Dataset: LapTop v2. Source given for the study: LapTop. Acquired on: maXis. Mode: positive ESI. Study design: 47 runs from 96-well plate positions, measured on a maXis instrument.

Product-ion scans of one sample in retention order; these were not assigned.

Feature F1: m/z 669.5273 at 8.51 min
{226.952, 100}; {666.476, 100}; {667.499, 82}; {667.457, 75}; {666.791, 72}; {265.960, 71}; {666.568, 45}; {667.134, 45}; {429.263, 44}; {417.228, 43}; {361.234, 40}; {362.928, 39}; {469.924, 39}; {647.781, 39}; {605.507, 36}; {605.447, 33}; {667.935, 33}; {655.928, 32}; {357.211, 32}; {604.437, 32}; {547.393, 30}; {632.940, 30}

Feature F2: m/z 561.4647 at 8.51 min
{559.413, 100}; {559.507, 98}; {249.112, 73}; {337.106, 67}; {287.175, 58}; {292.006, 58}; {559.460, 58}; {307.152, 57}; {423.162, 57}; {443.699, 57}; {275.117, 56}; {559.540, 55}; {249.938, 53}; {334.213, 53}; {515.455, 53}; {288.158, 52}; {311.222, 52}; {503.877, 52}; {291.893, 51}; {181.088, 50}; {218.877, 50}; {283.271, 50}

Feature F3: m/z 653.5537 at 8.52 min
{401.229, 100}; {651.447, 50}; {371.246, 36}; {226.954, 28}; {651.949, 28}; {651.488, 26}; {649.491, 25}; {651.677, 23}; {313.193, 23}; {373.148, 22}; {331.232, 21}; {211.133, 19}; {314.203, 19}; {107.058, 19}; {375.252, 19}; {451.770, 19}; {343.253, 18}; {589.458, 18}; {527.415, 18}; {578.842, 17}; {283.274, 17}; {357.181, 17}

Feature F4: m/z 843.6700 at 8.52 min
{841.602, 100}; {840.595, 89}; {839.643, 55}; {362.932, 52}; {365.136, 52}; {839.602, 46}; {204.158, 45}; {566.895, 45}; {838.090, 45}; {531.406, 41}; {226.955, 40}; {752.555, 40}; {419.334, 38}; {476.986, 38}; {545.437, 38}; {836.065, 38}; {265.971, 38}; {293.867, 38}; {537.903, 36}; {277.209, 35}; {320.853, 35}; {565.391, 35}

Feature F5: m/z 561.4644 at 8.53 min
{275.135, 100}; {261.153, 58}; {344.113, 54}; {559.427, 49}; {218.151, 44}; {305.209, 44}; {474.337, 42}; {557.599, 42}; {322.186, 40}; {162.075, 38}; {442.813, 37}; {277.137, 37}; {447.285, 37}; {495.305, 37}; {502.384, 37}; {279.163, 36}; {124.123, 35}; {233.114, 35}; {249.116, 35}; {557.430, 35}; {289.166, 34}; {341.282, 33}

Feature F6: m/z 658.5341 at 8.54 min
{401.232, 100}; {402.235, 32}; {173.155, 27}; {656.462, 20}; {399.208, 18}; {377.234, 16}; {655.484, 16}; {417.339, 11}; {214.157, 11}; {235.177, 11}; {487.324, 11}; {655.401, 10}; {655.956, 10}; {231.196, 9}; {591.405, 9}; {633.447, 9}; {272.207, 9}; {317.176, 9}; {656.482, 8}; {375.253, 8}; {656.994, 8}; {403.239, 8}

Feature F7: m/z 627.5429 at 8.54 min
{345.207, 100}; {219.062, 79}; {346.253, 66}; {317.174, 51}; {346.196, 51}; {609.283, 45}; {180.922, 43}; {375.212, 43}; {283.158, 42}; {624.638, 42}; {95.051, 41}; {123.086, 41}; {341.175, 41}; {243.105, 40}; {372.247, 40}; {404.228, 40}; {623.464, 40}; {132.989, 39}; {54.064, 37}; {271.302, 37}; {341.377, 37}; {625.467, 37}

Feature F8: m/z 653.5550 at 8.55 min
{401.230, 100}; {402.239, 26}; {651.477, 22}; {371.240, 13}; {226.950, 12}; {631.447, 12}; {313.192, 11}; {317.174, 11}; {243.949, 11}; {651.510, 11}; {401.286, 10}; {271.764, 10}; {399.223, 10}; {603.432, 9}; {628.104, 9}; {239.120, 9}; {628.437, 9}; {155.082, 9}; {243.170, 9}; {137.060, 8}; {431.355, 8}; {630.078, 8}

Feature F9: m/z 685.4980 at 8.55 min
{403.237, 100}; {401.229, 76}; {683.493, 75}; {683.556, 54}; {431.270, 43}; {682.533, 42}; {345.207, 41}; {681.535, 39}; {681.553, 38}; {432.281, 37}; {429.273, 37}; {619.453, 37}; {399.213, 36}; {681.512, 34}; {234.132, 33}; {683.975, 33}; {666.790, 32}; {346.204, 32}; {404.254, 32}; {319.151, 31}; {651.464, 31}; {401.855, 30}

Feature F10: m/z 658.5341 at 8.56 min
{401.232, 100}; {402.235, 27}; {347.273, 21}; {317.173, 21}; {655.465, 19}; {173.154, 18}; {656.470, 17}; {403.237, 15}; {185.131, 14}; {655.317, 14}; {115.117, 13}; {233.177, 13}; {174.154, 12}; {654.941, 10}; {375.186, 9}; {655.561, 9}; {655.932, 9}; {656.530, 9}; {413.244, 9}; {445.310, 9}; {214.152, 9}; {243.171, 9}

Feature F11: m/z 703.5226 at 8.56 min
{669.465, 100}; {669.970, 71}; {670.468, 36}; {701.494, 36}; {226.953, 33}; {670.974, 19}; {365.137, 12}; {430.916, 10}; {417.224, 9}; {445.299, 8}; {700.558, 7}; {699.492, 7}; {700.487, 7}; {158.962, 7}; {265.961, 6}; {261.158, 6}; {362.926, 6}; {668.943, 6}; {551.331, 6}; {341.211, 6}; {668.448, 6}; {361.231, 5}

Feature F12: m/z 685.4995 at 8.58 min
{401.225, 100}; {429.255, 45}; {683.485, 43}; {403.238, 36}; {345.207, 31}; {682.558, 23}; {271.160, 21}; {403.195, 19}; {343.278, 17}; {431.283, 16}; {665.387, 15}; {570.754, 15}; {662.423, 14}; {405.222, 14}; {668.993, 14}; {574.909, 14}; {157.088, 14}; {209.075, 14}; {683.128, 14}; {669.847, 13}; {427.307, 13}; {683.399, 13}

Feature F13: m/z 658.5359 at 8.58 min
{401.227, 100}; {654.938, 38}; {214.153, 34}; {655.451, 34}; {656.500, 29}; {173.154, 23}; {551.329, 20}; {402.228, 20}; {185.135, 19}; {655.503, 18}; {174.152, 18}; {215.162, 18}; {231.196, 16}; {495.274, 16}; {317.171, 16}; {115.110, 15}; {545.374, 14}; {403.240, 13}; {589.450, 12}; {656.952, 12}; {439.197, 12}; {614.770, 12}

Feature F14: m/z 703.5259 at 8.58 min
{669.465, 100}; {669.966, 75}; {670.468, 36}; {701.493, 25}; {226.951, 20}; {670.965, 16}; {680.959, 7}; {362.924, 6}; {551.327, 5}; {700.514, 5}; {495.262, 5}; {361.235, 4}; {445.249, 4}

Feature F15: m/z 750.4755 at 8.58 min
{709.379, 100}; {711.378, 49}; {710.384, 40}; {712.383, 21}; {685.433, 16}; {693.346, 12}; {694.352, 12}; {653.309, 12}; {747.549, 10}; {487.182, 9}; {695.340, 9}; {669.466, 8}; {669.966, 7}; {521.227, 7}; {441.280, 6}; {507.197, 6}; {712.451, 6}; {686.436, 6}; {631.438, 6}; {387.200, 6}; {655.305, 5}; {748.516, 5}

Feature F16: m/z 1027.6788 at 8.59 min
{365.135, 100}; {366.138, 28}; {685.435, 17}; {226.953, 12}; {367.152, 7}; {243.096, 5}; {686.438, 5}; {1027.684, 4}; {363.200, 4}

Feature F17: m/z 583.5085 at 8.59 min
{583.514, 100}; {301.136, 80}; {581.427, 70}; {579.950, 69}; {328.242, 63}; {385.657, 60}; {434.966, 60}; {235.115, 58}; {497.357, 57}; {184.888, 55}; {294.057, 55}; {57.968, 52}; {330.883, 52}; {519.411, 52}; {145.101, 51}; {265.255, 49}; {411.368, 49}; {581.925, 48}; {127.077, 47}; {226.953, 47}; {267.150, 47}; {298.308, 45}

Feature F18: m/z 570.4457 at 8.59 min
{226.955, 100}; {567.440, 56}; {568.435, 56}; {199.078, 36}; {505.392, 34}; {567.402, 34}; {200.950, 32}; {159.980, 31}; {533.326, 31}; {565.138, 29}; {186.158, 28}; {265.965, 28}; {465.343, 28}; {567.874, 28}; {365.139, 27}; {289.178, 27}; {167.056, 25}; {313.178, 25}; {316.169, 25}; {311.253, 25}; {566.870, 25}; {261.168, 24}

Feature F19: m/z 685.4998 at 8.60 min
{401.227, 100}; {403.251, 71}; {682.535, 52}; {683.482, 42}; {429.254, 38}; {654.441, 33}; {557.413, 30}; {249.108, 28}; {682.553, 27}; {163.081, 26}; {657.451, 25}; {681.548, 25}; {548.473, 23}; {598.399, 23}; {682.515, 23}; {405.234, 23}; {492.091, 23}; {641.080, 23}; {430.286, 22}; {560.036, 22}; {677.016, 22}; {334.202, 22}

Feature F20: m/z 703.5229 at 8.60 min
{669.466, 100}; {669.967, 93}; {670.469, 49}; {701.496, 28}; {226.954, 18}; {670.968, 12}; {551.327, 11}; {430.919, 10}; {670.067, 8}; {699.499, 6}; {701.396, 6}; {699.516, 5}; {663.456, 5}; {158.961, 5}; {419.232, 5}; {261.144, 5}; {361.225, 5}; {607.396, 5}; {365.139, 4}; {671.469, 4}; {418.231, 4}; {700.560, 4}

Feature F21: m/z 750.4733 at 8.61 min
{709.381, 100}; {710.385, 72}; {711.380, 66}; {693.347, 34}; {712.380, 29}; {669.464, 27}; {685.442, 22}; {747.531, 14}; {331.145, 13}; {694.351, 12}; {748.520, 12}; {686.439, 11}; {521.216, 10}; {713.381, 10}; {333.066, 9}; {695.353, 9}; {748.488, 9}; {315.057, 9}; {226.968, 8}; {487.185, 8}; {489.185, 8}; {471.148, 7}

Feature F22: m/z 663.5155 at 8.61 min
{439.201, 100}; {495.262, 82}; {383.141, 55}; {661.466, 44}; {496.267, 43}; {551.327, 38}; {327.079, 31}; {384.146, 23}; {660.537, 23}; {147.118, 19}; {251.049, 18}; {440.209, 18}; {594.453, 17}; {441.214, 15}; {607.391, 15}; {147.183, 15}; {607.456, 15}; {86.078, 15}; {616.735, 14}; {639.093, 14}; {377.277, 14}; {207.977, 13}

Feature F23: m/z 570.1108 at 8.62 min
{227.949, 100}; {505.393, 95}; {226.951, 92}; {158.965, 75}; {328.230, 75}; {317.201, 68}; {292.206, 61}; {398.371, 61}; {432.358, 61}; {261.114, 57}; {302.178, 56}; {362.931, 56}; {567.879, 56}; {129.992, 55}; {301.173, 53}; {423.199, 52}; {483.334, 52}; {499.325, 52}; {275.170, 51}; {359.273, 51}; {481.259, 48}; {177.120, 47}

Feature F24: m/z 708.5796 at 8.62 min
{495.265, 100}; {383.138, 92}; {439.202, 87}; {607.396, 59}; {670.967, 59}; {670.464, 59}; {496.266, 55}; {327.075, 49}; {551.326, 49}; {705.568, 38}; {663.443, 38}; {552.331, 35}; {608.393, 34}; {365.134, 32}; {439.254, 30}; {384.145, 28}; {705.822, 25}; {706.161, 25}; {665.455, 24}; {669.970, 22}; {706.490, 22}; {671.470, 22}

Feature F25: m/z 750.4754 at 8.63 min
{709.378, 100}; {710.383, 52}; {711.375, 50}; {693.351, 29}; {712.385, 25}; {748.515, 19}; {685.432, 15}; {694.351, 12}; {686.436, 11}; {669.470, 10}; {655.305, 10}; {695.353, 9}; {713.379, 9}; {332.148, 8}; {670.472, 8}; {746.499, 7}; {331.149, 6}; {159.121, 6}; {747.544, 6}; {489.181, 6}; {315.048, 6}; {471.142, 6}

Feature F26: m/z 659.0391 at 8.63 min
{657.466, 100}; {401.229, 99}; {402.230, 51}; {173.154, 30}; {495.263, 23}; {655.439, 22}; {607.380, 21}; {601.437, 16}; {655.477, 15}; {115.113, 14}; {347.283, 14}; {439.202, 13}; {403.229, 13}; {412.362, 12}; {429.281, 12}; {231.198, 12}; {411.364, 11}; {267.115, 11}; {377.231, 11}; {545.366, 10}; {117.092, 10}; {619.488, 9}

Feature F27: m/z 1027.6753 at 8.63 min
{365.136, 100}; {366.141, 21}; {686.432, 10}; {685.436, 9}; {363.170, 6}; {226.949, 5}

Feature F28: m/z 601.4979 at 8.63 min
{317.173, 100}; {318.177, 19}; {319.185, 10}; {599.427, 9}; {291.204, 7}; {345.239, 6}; {262.159, 5}; {345.201, 5}; {213.162, 5}; {346.246, 5}; {226.947, 5}; {343.219, 5}; {347.220, 5}; {149.978, 5}; {319.228, 5}; {315.162, 4}; {598.432, 4}; {171.113, 4}; {273.292, 4}; {127.852, 4}; {188.120, 4}; {487.355, 4}

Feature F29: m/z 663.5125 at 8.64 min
{495.266, 100}; {551.326, 72}; {439.199, 64}; {383.137, 52}; {327.078, 46}; {496.268, 43}; {552.339, 40}; {661.519, 38}; {607.391, 36}; {661.472, 35}; {661.508, 26}; {403.240, 23}; {660.481, 23}; {608.394, 21}; {251.049, 21}; {440.205, 20}; {593.464, 19}; {377.226, 18}; {416.264, 16}; {628.748, 15}; {293.138, 15}; {526.341, 15}

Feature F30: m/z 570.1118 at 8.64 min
{226.953, 100}; {317.178, 61}; {567.409, 54}; {158.959, 50}; {568.463, 44}; {505.391, 42}; {265.960, 34}; {187.921, 29}; {197.972, 28}; {307.179, 28}; {445.367, 28}; {409.754, 27}; {289.185, 27}; {259.170, 26}; {327.233, 26}; {568.372, 26}; {505.127, 25}; {362.935, 23}; {511.992, 23}; {567.908, 23}; {96.083, 23}; {205.082, 23}

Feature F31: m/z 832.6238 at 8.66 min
{764.559, 100}; {832.618, 41}; {765.562, 40}; {829.608, 24}; {226.951, 17}; {830.583, 16}; {766.572, 15}; {174.155, 15}; {546.346, 14}; {603.411, 13}; {431.254, 11}; {344.218, 11}; {830.497, 11}; {545.355, 10}; {151.974, 10}; {233.092, 10}; {486.377, 10}; {625.437, 10}; {167.108, 9}; {112.044, 9}; {543.394, 9}; {716.473, 9}

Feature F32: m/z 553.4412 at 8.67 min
{313.183, 100}; {314.184, 28}; {315.173, 12}; {550.627, 10}; {263.200, 8}; {312.173, 6}; {551.638, 5}; {140.138, 4}; {173.136, 4}; {304.252, 4}

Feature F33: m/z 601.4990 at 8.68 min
{317.173, 100}; {318.177, 52}; {347.218, 14}; {599.457, 14}; {315.160, 13}; {266.732, 10}; {333.153, 10}; {473.310, 10}; {303.237, 9}; {263.160, 9}; {598.964, 9}; {373.252, 9}; {307.138, 8}; {312.377, 8}; {195.098, 8}; {319.226, 8}; {563.917, 8}; {587.182, 8}; {346.199, 8}; {129.992, 8}; {497.359, 8}; {301.147, 7}

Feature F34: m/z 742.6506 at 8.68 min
{262.253, 100}; {250.255, 43}; {429.255, 25}; {487.264, 20}; {485.281, 19}; {562.524, 18}; {121.099, 18}; {280.263, 18}; {544.509, 18}; {645.446, 18}; {123.116, 15}; {215.031, 14}; {740.500, 14}; {271.986, 14}; {692.031, 14}; {459.265, 14}; {629.463, 14}; {403.040, 13}; {740.570, 13}; {387.226, 13}; {476.447, 13}; {739.568, 13}

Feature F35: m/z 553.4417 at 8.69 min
{313.181, 100}; {314.183, 25}; {263.198, 11}; {315.182, 7}

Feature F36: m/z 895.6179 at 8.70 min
{553.388, 100}; {313.181, 54}; {365.138, 34}; {555.386, 23}; {226.952, 21}; {597.412, 20}; {895.614, 19}; {417.256, 19}; {615.419, 17}; {554.393, 17}; {709.497, 16}; {314.197, 15}; {892.669, 15}; {139.128, 15}; {644.381, 14}; {765.548, 14}; {891.610, 14}; {226.979, 13}; {548.422, 13}; {892.631, 13}; {556.395, 12}; {53.062, 12}

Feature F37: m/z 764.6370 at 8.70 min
{485.348, 100}; {651.507, 99}; {734.519, 83}; {762.527, 83}; {761.573, 80}; {269.088, 77}; {760.591, 77}; {762.585, 77}; {761.514, 72}; {125.099, 70}; {692.978, 70}; {729.424, 70}; {237.138, 68}; {185.041, 67}; {184.910, 63}; {647.430, 63}; {348.288, 62}; {521.381, 60}; {100.031, 59}; {361.199, 59}; {553.486, 59}; {589.448, 59}

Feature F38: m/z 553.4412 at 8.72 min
{313.182, 100}; {314.186, 29}; {263.196, 17}; {312.171, 13}; {551.369, 11}; {551.336, 8}; {511.287, 8}; {439.103, 8}; {550.440, 8}; {551.445, 7}; {117.054, 7}; {159.109, 7}; {270.290, 7}; {118.117, 7}; {314.234, 7}; {142.943, 7}; {550.627, 7}; {135.081, 6}; {551.406, 6}; {269.042, 6}; {273.148, 6}; {358.279, 6}

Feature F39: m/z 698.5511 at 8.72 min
{226.952, 100}; {696.489, 75}; {362.926, 50}; {417.221, 49}; {239.127, 46}; {647.035, 46}; {669.461, 44}; {661.946, 36}; {695.526, 35}; {417.271, 34}; {418.227, 33}; {443.280, 32}; {522.471, 32}; {475.306, 31}; {696.600, 31}; {430.910, 27}; {429.334, 25}; {462.346, 25}; {630.680, 25}; {672.450, 25}; {694.984, 25}; {439.407, 24}

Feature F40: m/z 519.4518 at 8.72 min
{263.163, 100}; {302.918, 17}; {150.144, 17}; {264.167, 16}; {151.969, 16}; {513.556, 14}; {151.950, 14}; {217.121, 12}; {218.127, 12}; {402.134, 12}; {403.220, 12}; {265.165, 11}; {431.242, 11}; {446.384, 11}; {343.216, 11}; {500.245, 11}; {217.830, 10}; {222.136, 10}; {269.072, 10}; {394.088, 10}; {517.366, 10}; {517.443, 10}

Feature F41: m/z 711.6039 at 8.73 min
{643.428, 100}; {233.076, 75}; {644.430, 69}; {164.921, 53}; {429.277, 48}; {643.486, 47}; {129.987, 45}; {645.447, 45}; {709.410, 38}; {401.230, 37}; {272.166, 34}; {226.953, 33}; {417.223, 33}; {430.271, 32}; {646.472, 30}; {709.525, 30}; {161.026, 29}; {375.190, 29}; {233.283, 28}; {313.201, 28}; {686.794, 28}; {205.191, 26}

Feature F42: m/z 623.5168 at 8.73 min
{621.449, 100}; {620.456, 18}; {211.097, 16}; {313.186, 16}; {433.344, 14}; {294.099, 8}; {509.369, 7}; {619.666, 7}; {340.260, 7}; {317.200, 7}; {585.867, 7}; {496.140, 6}; {619.440, 6}; {270.777, 6}; {383.229, 6}; {570.076, 6}; {495.312, 6}; {161.016, 5}; {226.955, 5}; {276.183, 5}; {164.923, 5}; {438.287, 5}

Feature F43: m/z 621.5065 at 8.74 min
{619.450, 100}; {164.921, 37}; {226.953, 31}; {433.339, 28}; {211.094, 27}; {618.423, 23}; {95.086, 22}; {618.483, 20}; {545.431, 19}; {579.458, 19}; {618.831, 19}; {203.100, 18}; {613.189, 18}; {486.746, 17}; {209.080, 17}; {163.117, 16}; {340.374, 16}; {353.021, 16}; {395.301, 16}; {363.215, 16}; {530.941, 16}; {545.362, 16}

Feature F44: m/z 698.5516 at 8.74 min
{417.221, 100}; {226.953, 97}; {694.533, 57}; {643.442, 49}; {696.495, 49}; {320.865, 45}; {385.233, 41}; {361.247, 40}; {695.634, 40}; {401.240, 40}; {660.452, 39}; {695.503, 37}; {696.636, 37}; {691.077, 36}; {632.495, 35}; {633.478, 35}; {415.215, 34}; {692.099, 34}; {187.071, 32}; {403.363, 32}; {681.203, 31}; {695.141, 30}

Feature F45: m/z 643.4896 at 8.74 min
{233.075, 100}; {641.489, 22}; {234.075, 20}; {385.230, 14}; {601.522, 14}; {363.238, 12}; {389.229, 11}; {232.928, 10}; {164.916, 10}; {304.988, 9}; {640.485, 8}; {329.966, 8}; {433.355, 8}; {641.604, 8}; {84.046, 8}; {361.229, 8}; {491.958, 8}; {273.194, 8}; {641.155, 8}; {147.113, 7}; {232.904, 7}; {632.414, 7}

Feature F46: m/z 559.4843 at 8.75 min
{275.160, 100}; {276.168, 42}; {261.147, 18}; {404.150, 17}; {403.259, 16}; {557.420, 16}; {114.896, 16}; {233.171, 15}; {243.135, 15}; {323.710, 15}; {227.899, 15}; {493.384, 15}; {226.952, 15}; {231.096, 15}; {472.341, 14}; {557.484, 14}; {445.359, 14}; {215.025, 13}; {215.795, 13}; {235.131, 13}; {241.160, 13}; {119.084, 12}

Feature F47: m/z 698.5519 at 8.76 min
{226.949, 100}; {695.491, 59}; {419.227, 51}; {695.536, 50}; {417.231, 49}; {345.207, 45}; {430.909, 45}; {696.489, 43}; {362.924, 42}; {415.194, 42}; {696.004, 41}; {173.148, 41}; {677.015, 40}; {631.487, 36}; {587.170, 35}; {570.750, 35}; {694.590, 35}; {322.888, 34}; {317.182, 34}; {413.249, 33}; {684.236, 32}; {696.534, 32}

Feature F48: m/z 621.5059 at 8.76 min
{619.455, 100}; {433.348, 54}; {211.098, 44}; {362.235, 28}; {164.917, 28}; {266.150, 25}; {197.072, 23}; {537.453, 23}; {619.879, 23}; {108.091, 23}; {305.143, 23}; {129.992, 23}; {263.148, 22}; {329.687, 22}; {568.922, 22}; {451.354, 21}; {92.900, 21}; {301.179, 21}; {269.176, 20}; {363.230, 20}; {385.665, 20}; {532.344, 20}

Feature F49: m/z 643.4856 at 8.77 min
{641.483, 100}; {233.075, 47}; {385.234, 29}; {361.232, 27}; {164.923, 25}; {577.377, 19}; {577.453, 18}; {265.962, 17}; {333.169, 17}; {389.234, 16}; {368.162, 16}; {575.417, 14}; {259.150, 14}; {574.478, 13}; {631.443, 13}; {386.241, 13}; {334.172, 13}; {611.432, 13}; {383.302, 12}; {412.374, 12}; {343.174, 12}; {641.579, 12}

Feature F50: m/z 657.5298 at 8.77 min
{401.230, 100}; {402.232, 32}; {403.242, 18}; {655.494, 16}; {589.418, 9}; {377.228, 9}; {226.947, 7}; {268.175, 7}; {632.939, 7}; {327.186, 6}; {291.195, 6}; {185.067, 6}; {349.224, 6}; {309.228, 5}; {211.138, 5}; {229.204, 5}; {553.237, 5}; {654.247, 5}; {655.303, 5}; {361.239, 5}; {382.999, 5}; {386.118, 5}

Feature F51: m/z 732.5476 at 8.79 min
{698.483, 100}; {698.985, 78}; {699.495, 30}; {699.995, 20}; {730.533, 18}; {729.509, 15}; {728.544, 9}; {697.474, 8}; {699.553, 8}; {430.915, 8}; {362.926, 8}; {226.949, 8}; {421.224, 7}; {420.294, 7}; {691.464, 7}; {729.174, 6}; {649.488, 6}; {682.120, 6}; {687.141, 6}; {730.016, 6}; {713.579, 6}; {358.982, 6}

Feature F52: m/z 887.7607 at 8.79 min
{643.414, 100}; {885.638, 99}; {164.917, 87}; {884.655, 84}; {631.413, 78}; {365.136, 66}; {545.412, 64}; {647.463, 62}; {261.132, 60}; {232.910, 58}; {205.071, 52}; {294.688, 50}; {884.575, 50}; {226.951, 48}; {236.247, 47}; {277.211, 46}; {632.435, 43}; {886.158, 43}; {336.327, 41}; {543.388, 41}; {730.399, 41}; {440.382, 40}

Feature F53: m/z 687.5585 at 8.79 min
{685.433, 100}; {685.499, 81}; {684.473, 44}; {401.230, 32}; {685.983, 27}; {231.196, 26}; {683.959, 22}; {214.155, 22}; {164.921, 17}; {204.910, 17}; {402.229, 17}; {243.174, 16}; {271.923, 15}; {149.012, 14}; {173.153, 14}; {619.444, 14}; {620.463, 13}; {319.171, 12}; {619.478, 12}; {265.968, 12}; {403.243, 11}; {405.229, 11}

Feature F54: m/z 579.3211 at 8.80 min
{164.920, 100}; {577.455, 20}; {142.939, 18}; {166.929, 18}; {158.961, 15}; {81.054, 14}; {337.086, 14}; {544.900, 14}; {294.227, 14}; {319.189, 14}; {353.200, 14}; {211.057, 13}; {208.223, 13}; {282.270, 13}; {338.204, 13}; {365.169, 13}; {62.042, 12}; {205.164, 12}; {327.230, 12}; {439.339, 12}; {576.335, 12}; {135.002, 12}

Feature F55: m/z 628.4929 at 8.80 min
{347.213, 100}; {345.210, 73}; {346.205, 70}; {626.473, 66}; {625.426, 59}; {625.481, 59}; {317.173, 57}; {513.388, 56}; {318.177, 52}; {343.183, 52}; {625.966, 52}; {226.950, 50}; {279.158, 50}; {369.208, 46}; {506.369, 46}; {626.298, 45}; {293.229, 43}; {233.075, 42}; {365.176, 41}; {569.481, 41}; {624.662, 41}; {625.924, 41}

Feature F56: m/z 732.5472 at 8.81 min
{698.486, 100}; {698.986, 82}; {699.488, 42}; {699.989, 14}; {730.527, 13}; {700.500, 12}; {226.950, 9}; {729.531, 8}; {430.914, 7}; {337.112, 6}; {294.942, 6}; {158.967, 5}; {431.192, 5}; {730.592, 5}; {519.389, 5}; {362.926, 5}; {421.227, 5}; {473.285, 5}; {729.764, 5}; {120.994, 4}; {698.174, 4}; {713.277, 4}

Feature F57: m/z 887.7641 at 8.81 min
{226.953, 100}; {885.643, 71}; {487.307, 69}; {629.404, 68}; {164.918, 59}; {529.343, 54}; {435.261, 49}; {549.348, 47}; {631.424, 45}; {883.654, 43}; {95.935, 41}; {496.347, 40}; {120.994, 39}; {407.880, 39}; {613.499, 38}; {161.132, 37}; {445.229, 37}; {630.388, 37}; {883.607, 37}; {261.110, 37}; {192.021, 36}; {263.168, 36}

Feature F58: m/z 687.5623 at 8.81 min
{685.501, 100}; {173.154, 83}; {685.435, 81}; {684.482, 39}; {683.966, 37}; {683.461, 35}; {401.229, 34}; {402.235, 29}; {226.952, 26}; {115.112, 22}; {362.929, 21}; {429.280, 21}; {231.200, 19}; {684.964, 19}; {403.234, 19}; {545.419, 19}; {405.268, 19}; {429.247, 18}; {543.387, 16}; {686.047, 16}; {661.436, 16}; {66.965, 16}

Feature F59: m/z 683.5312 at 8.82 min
{401.226, 100}; {681.523, 54}; {226.951, 32}; {173.152, 29}; {680.467, 29}; {681.964, 28}; {271.918, 25}; {681.461, 24}; {680.512, 21}; {631.978, 20}; {679.547, 20}; {200.963, 17}; {620.426, 17}; {115.111, 17}; {315.233, 16}; {366.132, 15}; {422.184, 15}; {614.396, 15}; {363.928, 15}; {474.387, 15}; {249.146, 14}; {638.439, 14}

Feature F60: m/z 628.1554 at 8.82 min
{345.203, 100}; {317.172, 87}; {626.449, 83}; {217.077, 80}; {347.221, 73}; {619.602, 67}; {266.965, 66}; {346.209, 63}; {226.953, 62}; {347.254, 58}; {625.487, 57}; {625.936, 57}; {334.249, 56}; {624.765, 55}; {161.139, 53}; {179.107, 53}; {365.154, 53}; {272.196, 52}; {285.994, 51}; {625.901, 51}; {261.097, 50}; {624.432, 50}

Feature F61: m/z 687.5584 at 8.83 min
{685.441, 100}; {685.491, 79}; {173.156, 61}; {683.970, 41}; {214.156, 41}; {185.134, 40}; {429.283, 35}; {667.483, 34}; {401.235, 34}; {115.111, 32}; {272.697, 30}; {684.972, 30}; {402.236, 29}; {272.199, 28}; {255.152, 27}; {683.460, 25}; {684.475, 25}; {226.956, 25}; {231.194, 25}; {164.919, 24}; {430.905, 23}; {371.259, 22}

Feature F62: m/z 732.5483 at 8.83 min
{698.488, 100}; {698.989, 73}; {699.492, 45}; {699.994, 18}; {226.953, 11}; {729.523, 9}; {731.003, 7}; {362.933, 6}; {700.491, 6}; {730.529, 6}; {697.490, 5}; {698.668, 5}; {417.257, 4}; {699.617, 4}; {700.156, 4}

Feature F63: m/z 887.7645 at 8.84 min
{885.660, 100}; {885.596, 45}; {613.389, 42}; {631.422, 40}; {437.190, 40}; {485.359, 40}; {884.682, 39}; {129.981, 37}; {291.187, 37}; {226.947, 34}; {265.964, 34}; {630.393, 34}; {629.402, 33}; {603.308, 32}; {164.929, 31}; {673.476, 31}; {158.966, 30}; {629.364, 30}; {467.328, 30}; {820.672, 29}; {769.564, 28}; {824.004, 28}
